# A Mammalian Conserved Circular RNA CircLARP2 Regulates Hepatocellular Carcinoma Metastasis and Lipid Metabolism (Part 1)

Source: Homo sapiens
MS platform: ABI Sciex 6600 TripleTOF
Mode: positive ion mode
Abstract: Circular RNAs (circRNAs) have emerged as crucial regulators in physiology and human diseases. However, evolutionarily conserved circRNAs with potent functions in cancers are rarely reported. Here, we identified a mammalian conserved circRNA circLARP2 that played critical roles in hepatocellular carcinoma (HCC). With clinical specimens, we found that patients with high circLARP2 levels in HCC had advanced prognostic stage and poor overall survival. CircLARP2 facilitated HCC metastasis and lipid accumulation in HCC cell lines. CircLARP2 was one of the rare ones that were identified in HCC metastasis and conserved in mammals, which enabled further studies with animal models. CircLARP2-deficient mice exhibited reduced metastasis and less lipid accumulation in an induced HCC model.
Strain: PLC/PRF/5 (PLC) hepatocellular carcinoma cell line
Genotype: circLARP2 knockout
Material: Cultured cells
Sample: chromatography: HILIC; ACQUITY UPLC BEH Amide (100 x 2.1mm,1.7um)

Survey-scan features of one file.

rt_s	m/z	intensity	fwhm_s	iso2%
454	749.284	4.7e3	6	-
454	387.052	4.5e3	6	-
454	528.189	3.9e3	5	-
454	830.992	3.2e3	7	-
454	456.206	3.1e3	5	-
454	458.130	3.0e3	6	-
454	510.122	2.4e3	6	-
455	90.054	1.6e4	6	-
455	274.969	9.2e3	6	-
455	989.125	7.3e3	5	-
455	585.127	6.8e3	4	-
455	800.076	6.7e3	6	-
455	505.161	5.6e3	6	-
455	749.273	5.3e3	5	-
455	123.978	5.1e3	5	-
455	294.130	5.0e3	6	-
455	167.020	4.0e3	5	-
455	482.582	3.7e3	4	-
455	307.086	3.6e3	5	-
455	292.010	3.1e3	5	-
455	262.126	2.4e3	10	-
455	370.070	2.1e3	6	-
455	217.017	2.0e3	8	-
456	343.112	1.4e4	7	-
456	634.111	1.3e4	4	-
456	325.097	1.3e4	5	-
456	469.103	9.0e3	5	-
456	270.094	8.7e3	6	-
456	211.390	7.2e3	6	-
456	231.986	5.1e3	8	-
456	882.107	4.7e3	4	-
456	381.115	4.1e3	11	-
456	249.995	3.5e3	3	-
456	964.146	3.0e3	5	-
456	662.090	2.6e3	6	-
456	661.832	2.6e3	4	-
456	822.057	2.3e3	7	-
456	344.110	2.0e3	7	-
456	445.056	1.9e4	7	-
456	638.027	6.7e3	7	-
456	395.108	4.8e3	7	-
456	382.102	4.6e3	8	-
456	122.993	4.1e3	5	-
456	291.019	3.5e3	3	-
456	257.040	2.9e3	11	-
457	259.129	1.0e4	5	-
457	278.139	9.5e3	5	-
457	136.047	9.1e3	8	-
457	371.263	6.1e3	10	-
457	234.022	5.8e3	8	-
457	148.059	4.9e3	4	-
457	532.770	3.6e3	20	-
457	852.967	3.6e3	8	-
457	235.091	3.6e3	5	-
457	213.018	3.0e3	8	-
457	575.300	2.6e3	6	-
457	465.033	2.5e3	6	-
457	213.123	2.3e3	7	-
457	487.152	2.3e3	6	-
458	259.125	9.7e3	7	-
458	515.195	7.1e3	4	-
458	513.098	4.5e3	9	-
458	315.056	3.6e3	7	-
458	589.281	3.5e3	3	-
458	279.683	3.1e3	15	-
458	327.077	2.7e3	6	-
458	396.073	2.2e3	6	-
458	305.097	6.6e3	4	-
458	550.123	6.0e3	7	-
458	138.054	4.9e3	15	-
458	524.278	3.3e3	7	-
458	205.087	3.2e3	8	-
458	611.020	3.1e3	11	-
458	172.061	2.9e3	3	-
458	367.110	2.7e3	7	-
458	434.109	2.5e3	4	-
458	536.074	2.1e3	9	-
459	279.688	3.0e3	14	-
459	783.890	2.6e3	5	-
460	325.041	8.8e3	16	-
460	186.077	7.5e3	5	-
460	263.122	4.1e3	7	-
460	223.082	3.7e3	4	-
460	111.091	2.9e3	28	-
460	482.194	2.6e3	7	-
460	345.066	2.1e3	10	-
460	535.077	4.3e3	7	-
460	404.092	4.1e3	4	-
460	859.280	3.6e3	5	-
460	213.014	2.6e3	16	-
460	355.231	2.1e3	12	-
461	492.238	7.5e3	6	-
461	246.180	7.1e3	13	-
461	1134.577	5.3e3	5	-
461	1137.439	3.9e3	5	-
461	1131.155	3.5e3	5	-
461	369.221	3.5e3	10	-
461	315.059	3.4e3	9	-
461	757.019	3.1e3	6	-
461	1134.869	3.0e3	5	-
